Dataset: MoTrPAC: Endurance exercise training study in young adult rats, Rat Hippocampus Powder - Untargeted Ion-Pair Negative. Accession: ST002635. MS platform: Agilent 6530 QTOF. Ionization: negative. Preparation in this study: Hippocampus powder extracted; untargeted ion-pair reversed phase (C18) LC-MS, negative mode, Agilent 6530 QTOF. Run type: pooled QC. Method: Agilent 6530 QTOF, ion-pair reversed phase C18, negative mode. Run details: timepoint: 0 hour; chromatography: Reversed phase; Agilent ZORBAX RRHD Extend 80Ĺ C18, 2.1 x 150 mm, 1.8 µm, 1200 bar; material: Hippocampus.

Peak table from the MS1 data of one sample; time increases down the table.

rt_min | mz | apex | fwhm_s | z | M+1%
3.69 | 909.040 | 7.1e2 | 8 | - | -
3.69 | 1096.039 | 5.9e2 | 7 | - | -
3.69 | 1133.989 | 5.8e2 | 10 | - | -
3.69 | 916.048 | 5.6e2 | 8 | - | -
3.69 | 1115.011 | 5.6e2 | 8 | - | -
3.71 | 740.002 | 9.6e2 | 7 | - | -
3.71 | 115.921 | 9.5e2 | 6 | - | -
3.71 | 537.028 | 8.5e2 | 9 | - | -
3.71 | 337.063 | 7.9e2 | 11 | - | -
3.71 | 1116.010 | 7.7e2 | 6 | - | -
3.71 | 215.962 | 7.3e2 | 5 | - | -
3.71 | 707.064 | 7.0e2 | 9 | - | -
3.71 | 721.023 | 6.3e2 | 7 | - | -
3.71 | 1075.059 | 6.3e2 | 7 | 1 | 79
3.71 | 685.080 | 5.6e2 | 6 | - | -
3.72 | 718.020 | 9.8e2 | 7 | - | -
3.72 | 700.046 | 9.4e2 | 8 | 1 | 60
3.72 | 353.029 | 8.9e2 | 8 | - | -
3.72 | 1067.048 | 8.8e2 | 9 | - | -
3.72 | 885.046 | 7.7e2 | 8 | - | -
3.72 | 1094.035 | 7.5e2 | 10 | - | -
3.72 | 678.063 | 6.8e2 | 6 | - | -
3.72 | 371.004 | 6.2e2 | 6 | - | -
3.72 | 729.050 | 6.0e2 | 7 | - | -
3.72 | 703.054 | 5.7e2 | 5 | - | -
3.72 | 906.023 | 5.7e2 | 8 | - | -
3.72 | 932.014 | 5.6e2 | 7 | - | -
3.74 | 914.044 | 7.8e2 | 8 | - | -
3.74 | 534.018 | 6.6e2 | 10 | - | -
3.74 | 713.081 | 6.5e2 | 7 | - | -
3.74 | 919.057 | 5.6e2 | 6 | - | -
3.74 | 1112.004 | 5.5e2 | 9 | - | -
3.76 | 725.034 | 8.9e2 | 10 | - | -
3.76 | 903.012 | 6.8e2 | 8 | - | -
3.77 | 367.000 | 1.1e3 | 9 | - | -
3.77 | 117.929 | 6.2e2 | 33 | - | -
3.77 | 955.975 | 5.9e2 | 27 | - | -
3.77 | 535.154 | 5.8e2 | 8 | - | -
3.81 | 194.905 | 7.0e2 | 5 | - | -
3.84 | 216.854 | 1.3e3 | 10 | - | -
